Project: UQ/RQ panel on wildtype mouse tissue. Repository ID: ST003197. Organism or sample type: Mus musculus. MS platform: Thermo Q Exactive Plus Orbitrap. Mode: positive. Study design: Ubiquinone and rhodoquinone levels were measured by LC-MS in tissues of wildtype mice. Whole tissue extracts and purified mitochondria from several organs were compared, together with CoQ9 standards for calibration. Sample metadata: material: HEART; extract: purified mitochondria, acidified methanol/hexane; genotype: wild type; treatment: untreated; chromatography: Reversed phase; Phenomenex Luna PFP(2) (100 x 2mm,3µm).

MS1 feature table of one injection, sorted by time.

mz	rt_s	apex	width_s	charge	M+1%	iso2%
874.745	85	1.7e4	1	-	-	-
931.517	86	2.4e4	150	-	-	-
815.547	86	5.2e4	72	-	-	-
864.559	86	1.9e4	5	-	-	-
839.545	86	2.1e4	13	-	-	-
776.562	87	1.6e4	1	-	-	-
874.744	87	1.9e4	2	-	-	-
860.520	87	1.7e4	4	-	-	-
813.676	88	5.2e4	5	-	-	-
722.505	88	1.6e4	5	-	-	-
680.482	89	2.0e4	74	-	-	-
858.511	89	1.8e4	9	-	-	-
796.563	90	1.8e4	53	-	-	-
885.553	90	2.4e4	23	-	-	-
817.678	90	2.9e4	13	-	-	-
854.577	90	2.4e4	65	-	-	-
874.741	90	1.8e4	3	-	-	-
926.524	90	1.7e4	2	-	-	-
813.548	91	5.1e4	5	-	-	-
813.523	92	5.2e4	3	-	-	-
820.593	92	1.7e4	9	-	-	-
912.562	92	1.6e4	44	-	-	-
816.691	92	6.0e4	13	-	-	-
648.203	92	3.3e4	7	-	-	-
847.625	92	1.9e4	34	-	-	-
926.525	93	2.1e4	8	-	-	-
731.601	93	1.7e4	13	-	-	-
752.544	93	1.9e4	6	-	-	-
813.701	93	5.5e4	3	-	-	-
722.505	93	1.7e4	8	-	-	-
774.600	94	3.2e4	7	-	-	-
844.601	94	1.8e4	6	-	-	-
886.548	94	1.8e4	11	-	-	-
776.560	94	1.6e4	6	-	-	-
804.559	94	1.9e4	7	1	68	-
890.584	95	2.5e4	73	-	-	-
874.737	95	1.8e4	2	-	-	-
745.562	95	1.9e4	9	-	-	-
752.552	95	2.0e4	2	-	-	-
834.526	96	1.8e4	14	1	57	-
813.676	97	5.0e4	7	-	-	-
817.685	97	2.7e4	2	-	-	-
730.570	97	3.5e4	4	-	-	-
801.675	97	1.7e4	14	-	-	-
731.594	97	2.2e4	3	-	-	-
813.701	97	5.5e4	2	-	-	-
764.525	97	1.7e4	8	-	-	-
874.721	98	1.8e4	7	-	-	-
804.564	98	1.8e4	2	-	-	-
752.543	98	1.8e4	1	-	-	-
614.181	99	1.8e4	8	-	-	-
657.204	99	5.0e4	8	-	-	-
618.184	99	2.2e4	7	1	31	-
720.552	99	1.7e4	53	-	-	-
834.526	99	2.1e4	5	-	-	-
804.557	99	1.9e4	11	-	-	-
817.673	99	3.2e4	3	-	-	-
858.514	99	1.9e4	15	-	-	-
752.554	99	1.9e4	2	1	43	-
658.206	100	2.4e4	7	-	-	-
813.701	101	5.0e4	2	-	-	-
844.602	101	1.9e4	2	-	-	-
842.564	101	1.6e4	1	-	-	-
813.548	102	4.9e4	8	-	-	-
686.541	102	3.2e4	4	-	-	-
746.574	102	2.0e4	12	-	-	-
752.547	102	1.8e4	5	-	-	-
864.560	103	2.1e4	14	-	-	-
844.600	103	1.9e4	3	-	-	-
776.563	103	1.6e4	4	-	-	-
874.744	103	1.8e4	8	-	-	-
860.508	103	1.7e4	3	-	-	-
854.577	104	2.3e4	48	-	-	-
774.608	104	1.6e4	2	-	-	-
817.674	104	2.8e4	6	-	-	-
731.607	105	1.8e4	15	-	-	-
774.597	106	1.6e4	3	-	-	-
642.517	106	3.7e4	4	1	40	-
944.484	106	1.6e4	10	-	-	-
926.523	106	2.2e4	13	1	56	-
927.758	106	2.0e4	12	-	-	-
813.523	106	4.9e4	2	-	-	-
813.701	107	5.2e4	3	-	-	-
832.243	107	3.4e4	216	-	-	-
864.559	107	2.0e4	13	-	-	-
839.543	107	1.9e4	10	-	-	-
736.573	108	1.7e4	39	-	-	-
844.605	108	1.7e4	2	-	-	-
858.514	108	2.0e4	12	-	-	-
752.546	109	1.8e4	9	-	-	-
804.565	109	1.6e4	1	-	-	-
839.546	110	1.7e4	1	-	-	-
770.562	110	6.0e4	82	-	-	-
817.680	111	3.0e4	1	-	-	-
859.526	111	2.1e4	76	-	-	-
813.548	111	5.0e4	4	-	-	-
816.694	111	6.0e4	19	-	-	-
817.684	111	2.6e4	1	-	-	-
885.548	112	2.0e4	2	-	-	-
844.601	112	1.9e4	9	-	-	-
804.555	112	1.8e4	4	-	-	-
858.507	112	1.6e4	1	-	-	-
817.666	112	3.3e4	2	-	-	-
813.701	112	4.8e4	1	-	-	-
832.589	113	1.7e4	2	-	-	-
813.676	113	4.5e4	2	-	-	-
813.548	114	4.3e4	2	-	-	-
804.559	114	2.0e4	16	-	-	-
885.548	115	1.9e4	7	-	-	-
813.523	115	4.6e4	1	-	-	-
813.548	116	5.1e4	10	-	-	-
813.677	116	4.8e4	2	-	-	-
749.523	117	1.6e4	3	-	-	-
882.621	118	1.9e4	8	-	-	-
886.546	118	1.7e4	9	-	-	-
882.624	120	1.7e4	2	-	-	-
731.609	120	2.0e4	12	-	-	-
839.542	120	2.0e4	5	-	-	-
926.522	120	1.9e4	7	-	-	-
630.550	121	4.0e4	199	-	-	-
844.599	121	1.8e4	2	-	-	-
813.524	121	4.9e4	2	-	-	-
834.526	122	1.7e4	2	-	-	-
780.559	122	1.8e4	11	1	51	-
874.741	123	1.6e4	8	-	-	-
813.701	123	4.8e4	2	-	-	-
774.602	124	1.7e4	15	-	-	-
858.512	125	1.9e4	9	-	-	-
864.559	125	1.6e4	7	-	-	-
832.593	125	1.9e4	5	-	-	-
839.543	126	1.9e4	2	-	-	-
860.524	126	1.6e4	32	-	-	-
776.558	126	1.6e4	9	-	-	-
817.678	127	2.8e4	14	-	-	-
752.542	127	1.7e4	12	-	-	-
844.613	127	1.7e4	5	-	-	-
816.691	128	5.8e4	11	-	-	-
832.593	128	2.2e4	2	-	-	-
813.549	128	4.2e4	1	-	-	-
864.557	128	1.8e4	7	-	-	-
844.598	128	1.7e4	5	-	-	-
858.521	129	1.7e4	1	-	-	-
813.523	129	4.9e4	1	-	-	-
752.546	129	1.6e4	2	-	-	-
832.598	130	1.8e4	2	-	-	-
813.547	130	5.2e4	10	-	-	-
858.512	130	1.8e4	7	-	-	-
881.607	130	2.2e4	13	-	-	-
785.589	131	2.1e4	2	-	-	-
731.609	131	1.9e4	5	-	-	-
813.675	132	5.0e4	19	-	-	-
752.540	132	1.7e4	3	-	-	-
885.551	132	2.1e4	17	-	-	-
774.601	133	1.8e4	12	-	-	-
926.525	133	2.3e4	11	-	-	-
809.593	133	2.3e4	85	-	-	-
776.559	133	1.6e4	3	-	-	-
844.599	134	2.1e4	4	-	-	-
865.578	134	1.6e4	16	-	-	-
834.525	134	1.9e4	13	-	-	-
749.532	135	1.6e4	10	-	-	-
776.553	135	1.7e4	1	-	-	-
864.559	136	1.9e4	6	-	-	-
874.741	136	1.7e4	6	-	-	-
834.500	137	1.8e4	1	-	-	-
752.541	137	1.7e4	3	-	-	-
817.682	138	2.4e4	4	-	-	-
663.223	138	1.9e4	13	1	30	-
813.524	138	4.7e4	2	-	-	-
926.518	139	1.9e4	5	-	-	-
780.561	139	1.9e4	5	-	-	-
662.219	139	4.1e4	15	-	-	-
813.548	140	4.5e4	7	-	-	-
858.515	140	1.9e4	7	-	-	-
839.544	140	1.9e4	29	-	-	-
817.671	140	2.4e4	2	-	-	-
752.539	141	1.7e4	3	-	-	-
942.486	142	1.7e4	21	-	-	-
834.525	142	1.8e4	10	-	-	-
817.685	142	2.3e4	1	-	-	-
832.589	143	2.1e4	13	-	-	-
813.524	143	4.8e4	2	-	-	-
817.673	143	2.7e4	3	-	-	-
926.524	145	1.9e4	3	-	-	-
864.555	145	1.9e4	5	-	-	-
874.742	145	1.8e4	2	-	-	-
789.553	146	4.6e4	1	-	-	-
859.520	146	1.7e4	3	-	-	-
874.743	147	1.7e4	1	-	-	-
926.519	147	2.0e4	3	-	-	-
833.242	147	2.6e4	214	-	-	-
817.676	148	2.7e4	5	-	-	-
832.589	149	2.3e4	6	-	-	-
858.511	149	2.1e4	17	-	-	-
864.560	149	1.7e4	10	-	-	-
890.582	150	2.7e4	124	-	-	-
926.520	150	1.8e4	3	-	-	-
844.600	150	1.9e4	10	-	-	-
813.547	151	4.7e4	5	-	-	-
865.579	151	1.7e4	10	1	63	-
842.556	153	1.7e4	1	-	-	-
876.548	153	1.6e4	4	1	63	-
874.723	154	1.8e4	2	-	-	-
817.682	155	2.8e4	5	-	-	-
761.223	155	1.6e4	2	-	-	-
814.552	156	4.8e4	2	-	-	-
881.606	156	2.2e4	64	-	-	-
731.608	157	2.2e4	45	-	-	-
854.577	157	1.9e4	7	-	-	-
844.599	158	1.7e4	2	-	-	-
817.664	158	3.6e4	4	-	-	-
927.759	158	2.0e4	71	-	-	-
812.618	158	7.2e4	5	-	-	-
832.585	158	3.5e4	7	-	-	-
780.556	158	3.4e4	13	1	47	-
774.602	158	2.0e4	22	-	-	-
852.537	158	1.8e4	4	-	-	-
671.219	158	2.2e4	13	-	-	-
834.618	158	2.1e4	1	-	-	-
804.560	158	1.9e4	30	1	66	-
619.501	158	4.9e4	3	1	30	-
783.572	158	3.3e4	11	-	-	-
817.672	158	3.1e4	1	-	-	-
839.564	158	1.7e4	3	-	-	-
816.694	159	6.8e4	40	-	-	-
814.552	159	4.8e4	8	-	-	-
804.560	159	1.9e4	9	-	-	-
834.596	159	2.0e4	4	-	-	-
874.742	159	2.0e4	9	-	-	-
839.544	159	1.9e4	4	-	-	-
842.666	159	1.7e4	4	1	61	-
680.483	159	1.9e4	60	-	-	-
796.564	159	1.7e4	15	-	-	-
620.421	160	1.7e4	1	-	-	-
854.576	161	2.0e4	26	-	-	-
890.589	161	1.8e4	1	-	-	-
813.547	161	4.6e4	22	-	-	-
817.681	161	2.6e4	3	-	-	-
844.601	161	1.8e4	5	-	-	-
814.528	161	4.8e4	2	-	-	-
858.513	161	1.8e4	6	-	-	-
834.520	161	1.6e4	5	1	58	-
931.511	163	1.6e4	2	-	-	-
864.561	163	1.7e4	6	-	-	-
832.596	164	2.0e4	1	-	-	-
813.522	165	4.4e4	1	-	-	-
844.601	165	1.6e4	2	-	-	-
882.616	166	2.2e4	84	-	-	-
858.517	168	1.7e4	1	-	-	-
796.565	168	1.6e4	63	-	-	-
885.551	168	2.3e4	30	-	-	-
885.542	169	1.8e4	2	-	-	-
804.560	169	1.7e4	7	-	-	-
814.529	169	5.2e4	7	-	-	-
816.693	170	5.8e4	3	-	-	-
874.743	170	1.8e4	6	-	-	-
926.520	170	1.9e4	37	-	-	-
844.600	170	1.8e4	9	-	-	-
814.552	170	4.4e4	1	-	-	-
817.676	170	3.1e4	7	-	-	-
839.545	171	2.0e4	12	-	-	-
858.510	173	1.8e4	9	-	-	-
814.553	173	4.5e4	4	-	-	-
774.603	174	1.9e4	22	-	-	-
752.536	174	1.6e4	2	-	-	-
817.688	174	2.2e4	1	-	-	-
817.683	176	2.4e4	15	-	-	-
844.617	177	1.6e4	2	1	56	-
814.554	177	4.3e4	2	-	-	-
804.563	177	1.7e4	44	-	-	-
864.559	178	1.8e4	10	-	-	-
652.533	178	1.7e4	2	-	-	-
816.696	178	5.9e4	7	-	-	-
814.529	178	4.7e4	2	-	-	-
885.551	178	2.2e4	15	-	-	-
817.673	179	2.6e4	4	-	-	-
816.702	179	5.2e4	1	-	-	-
844.594	180	1.8e4	2	-	-	-
746.565	185	1.9e4	5	-	-	-
731.608	186	1.8e4	28	-	-	-
858.508	187	1.6e4	12	-	-	-
844.598	192	2.1e4	27	-	-	-
749.522	192	1.7e4	9	-	-	-
874.721	193	1.6e4	20	-	-	-
813.548	194	4.3e4	38	-	-	-
832.584	208	1.8e4	10	-	-	-
874.743	210	1.7e4	6	-	-	-
834.523	210	1.6e4	8	-	-	-
844.598	214	1.8e4	10	-	-	-
931.526	223	1.6e4	18	-	-	-
834.507	224	1.6e4	9	-	-	-
842.556	230	1.6e4	4	-	-	-
865.576	231	2.0e4	38	-	-	-
606.552	232	5.1e4	200	-	-	-
872.629	232	1.9e4	8	-	-	-
876.550	232	1.8e4	60	-	-	-
814.554	232	4.9e4	44	-	-	-
907.611	232	3.7e4	205	-	-	-
839.543	232	2.2e4	58	-	-	-
702.538	232	1.8e4	6	-	-	-
631.562	232	1.7e4	17	-	-	-
859.525	233	2.1e4	60	-	-	-
892.664	233	2.0e4	8	-	-	-
760.222	234	3.6e4	217	-	-	-
746.574	234	3.4e4	7	-	-	-
881.603	234	1.9e4	22	-	-	-
843.663	234	1.8e4	4	-	-	-
864.550	234	1.6e4	6	-	-	-
882.612	235	2.7e4	38	-	-	-
720.565	235	1.9e4	7	-	-	-
922.724	236	6.2e4	4	1	61	-
886.759	236	5.4e4	9	1	59	25
838.635	236	4.9e4	2	-	-	-
952.771	236	4.9e4	12	1	57	-
804.555	236	4.5e4	6	1	34	-
852.525	236	4.1e4	4	-	-	-
914.770	236	3.1e4	9	-	-	-
884.757	236	3.1e4	11	-	-	-
902.570	236	2.8e4	50	1	49	-
854.562	236	2.7e4	5	-	-	-
828.526	236	2.6e4	4	-	-	-
948.741	236	2.4e4	3	-	-	-
940.774	236	2.4e4	12	1	86	-
978.785	236	2.3e4	6	1	63	-
655.569	236	2.3e4	27	-	-	-
635.455	236	2.0e4	4	-	-	-
775.613	236	1.9e4	3	-	-	-
829.548	236	1.8e4	3	-	-	-
950.760	236	1.7e4	4	-	-	-
842.664	236	5.2e4	10	-	-	-
800.634	236	3.4e4	13	-	-	-
625.519	236	2.9e4	66	-	-	-
892.678	236	2.8e4	15	-	-	-
731.609	236	2.2e4	14	-	-	-
871.693	236	1.6e4	12	-	-	-
885.748	236	1.6e4	15	-	-	-
844.665	237	4.4e4	12	-	-	-
817.462	237	3.4e4	3	-	-	-
801.691	237	2.2e4	9	-	-	-
833.258	237	1.9e4	6	-	-	-
847.636	238	2.5e4	7	-	-	-
872.621	238	1.9e4	9	-	-	-
859.519	239	1.8e4	8	-	-	-
747.593	239	1.8e4	5	-	-	-
846.622	239	4.7e4	28	-	-	-
762.486	239	2.5e4	5	-	-	-
885.552	239	2.2e4	7	-	-	-
859.533	239	1.8e4	6	-	-	-
746.572	240	5.7e4	27	-	-	-
820.606	240	3.1e4	10	-	-	-
843.663	240	2.6e4	7	-	-	-
858.505	240	2.4e4	32	-	-	-
692.528	240	3.8e4	30	-	-	-
954.793	240	2.6e4	10	-	-	-
978.793	240	2.1e4	9	-	-	-
814.676	241	6.2e4	7	-	-	-
750.540	241	5.2e4	17	-	-	-
749.526	241	4.5e4	15	-	-	-
779.583	241	3.5e4	15	-	-	-
725.526	241	3.3e4	13	-	-	-
675.501	241	2.0e4	5	-	-	-
796.570	242	4.6e4	15	1	34	-
815.546	242	2.6e4	5	-	-	-
870.686	242	2.2e4	7	-	-	-
701.546	242	2.0e4	6	-	-	-
765.523	242	1.7e4	6	-	-	-
814.530	242	6.1e4	13	-	-	-
776.564	242	4.7e4	10	-	-	-
820.618	242	3.2e4	2	-	-	-
692.402	242	2.8e4	4	-	-	-
852.642	242	2.4e4	8	1	58	-
835.624	242	1.9e4	6	-	-	-
824.591	242	1.7e4	10	-	-	-
714.525	243	2.4e4	7	1	63	-
686.210	243	2.3e4	9	-	-	-
828.657	243	1.7e4	9	-	-	-
938.444	244	2.2e4	5	-	-	-
952.581	244	1.7e4	12	-	-	-
724.527	244	6.0e4	12	-	-	-
834.628	244	2.8e4	4	-	-	-
890.657	244	2.5e4	8	-	-	-
630.459	244	1.8e4	6	-	-	-
748.525	245	6.5e4	10	-	-	-
702.537	245	6.1e4	11	1	49	-
751.559	245	5.4e4	6	-	-	-
738.510	245	3.7e4	6	-	-	-
736.556	245	3.7e4	3	-	-	-
833.441	245	3.4e4	11	1	47	-
638.657	245	2.7e4	10	-	-	-
707.530	245	2.6e4	6	-	-	-
605.402	245	2.5e4	7	-	-	-
611.184	245	2.0e4	6	-	-	-
757.574	245	2.0e4	6	-	-	-
874.749	245	4.4e4	3	-	-	-
601.465	245	4.0e4	5	-	-	-
838.650	245	3.3e4	4	-	-	-
820.484	245	1.7e4	4	-	-	-
730.572	246	6.7e4	7	1	45	-
781.582	246	3.8e4	5	-	-	-
604.394	246	2.3e4	9	-	-	-
